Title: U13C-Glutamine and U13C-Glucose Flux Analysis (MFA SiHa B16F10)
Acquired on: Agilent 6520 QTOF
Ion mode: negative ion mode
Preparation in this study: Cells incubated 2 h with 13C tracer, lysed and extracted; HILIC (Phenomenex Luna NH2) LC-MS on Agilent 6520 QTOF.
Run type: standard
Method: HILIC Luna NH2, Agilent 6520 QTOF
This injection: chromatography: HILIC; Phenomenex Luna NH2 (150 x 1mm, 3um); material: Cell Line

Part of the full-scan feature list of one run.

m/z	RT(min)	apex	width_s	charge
258.918	3.07	2.1e3	7	-
469.283	3.07	1.9e3	18	-
307.194	3.08	7.3e3	14	1
353.205	3.10	1.9e3	20	1
293.179	3.12	8.1e3	15	1
323.190	3.12	2.9e3	15	-
367.225	3.12	2.8e3	13	1
349.205	3.15	4.3e3	15	-
279.163	3.17	5.6e3	15	1
339.200	3.18	6.6e3	15	1
309.178	3.18	1.9e3	17	-
265.147	3.20	1.4e4	24	1
325.184	3.25	1.8e4	15	1
499.149	3.25	2.3e3	15	1
311.168	3.32	1.3e4	14	1
327.183	3.32	1.8e3	13	-
297.152	3.38	5.3e3	14	1
251.095	3.60	3.9e3	15	-
311.295	3.63	3.2e3	17	1
248.972	3.65	1.3e4	474	-
209.067	3.65	1.8e3	42	-
283.264	3.68	1.3e5	17	1
379.251	3.70	4.7e3	17	-
269.248	3.72	5.7e3	17	1
281.248	3.72	3.6e3	19	-
241.073	3.75	2.5e3	20	-
351.220	3.77	3.8e3	17	-
255.233	3.80	1.1e5	17	1
297.244	3.90	2.4e3	13	-
241.217	3.92	6.4e3	18	-
391.017	3.93	2.4e3	61	-
227.201	3.98	1.3e4	17	1
245.043	4.00	5.3e3	54	-
367.358	4.03	1.9e3	25	-
313.217	4.05	1.0e4	16	1
289.058	4.08	1.9e3	9	-
303.232	4.13	5.9e3	17	1
247.043	4.13	5.7e3	137	-
301.216	4.13	3.8e3	32	-
406.159	4.13	1.8e3	240	-
143.105	4.17	1.9e3	10	-
299.202	4.20	1.4e4	16	1
199.169	4.25	3.1e3	19	1
249.032	4.27	2.1e3	24	-
249.031	4.50	2.5e3	24	-
193.054	4.52	2.6e3	188	1
208.934	4.55	3.5e3	119	-
171.138	4.58	3.0e3	28	1
211.077	4.58	1.9e3	70	-
157.123	4.88	5.4e3	29	-
249.031	5.20	2.4e3	35	-
417.073	5.21	1.7e4	4	1
435.083	5.21	4.5e3	4	1
418.073	5.21	3.8e3	7	-
326.031	5.21	3.5e3	4	1
329.093	5.21	2.1e3	8	-
286.911	5.21	1.9e3	102	-
143.107	5.23	4.8e3	31	-
211.076	5.33	2.0e3	27	-
275.106	5.33	1.8e3	110	-
289.063	5.38	1.8e3	11	-
208.071	5.50	2.5e3	231	-
211.078	5.56	1.9e3	15	-
389.307	5.63	1.8e3	96	-
211.077	5.76	1.8e3	21	-
289.061	5.80	1.9e3	25	1
249.032	5.81	2.2e3	36	-
120.038	5.81	1.9e3	94	-
194.939	6.06	2.1e3	31	-
289.058	6.21	1.8e3	14	-
115.076	6.30	2.2e3	35	-
247.045	6.50	3.5e3	8	1
194.939	6.51	2.0e3	28	-
208.068	6.56	1.9e3	6	-
289.060	6.60	2.2e3	41	-
211.077	6.60	1.8e3	36	-
465.171	6.75	1.8e3	10	-
258.921	6.88	2.5e3	338	-
242.176	6.90	3.5e3	38	1
211.079	6.93	2.3e3	17	-
289.060	6.98	2.1e3	25	-
275.106	7.01	2.1e3	297	-
285.099	7.05	4.3e3	311	-
194.938	7.18	2.0e3	45	-
176.045	7.23	3.8e3	574	-
465.162	7.25	1.8e3	30	-
211.076	7.28	1.9e3	32	-
289.061	7.40	2.0e3	122	-
249.032	7.41	2.3e3	14	-
336.898	7.55	4.2e3	165	1
289.058	7.58	1.8e3	6	-
211.076	7.60	1.9e3	44	-
208.071	7.61	2.4e3	195	-
121.029	7.61	1.8e3	18	-
193.054	7.68	2.9e3	297	-
177.041	7.73	1.9e3	75	-
152.002	7.81	7.7e3	16	-
465.164	7.83	1.8e3	18	-
124.007	7.91	9.6e3	25	-
177.040	8.08	1.8e3	55	-
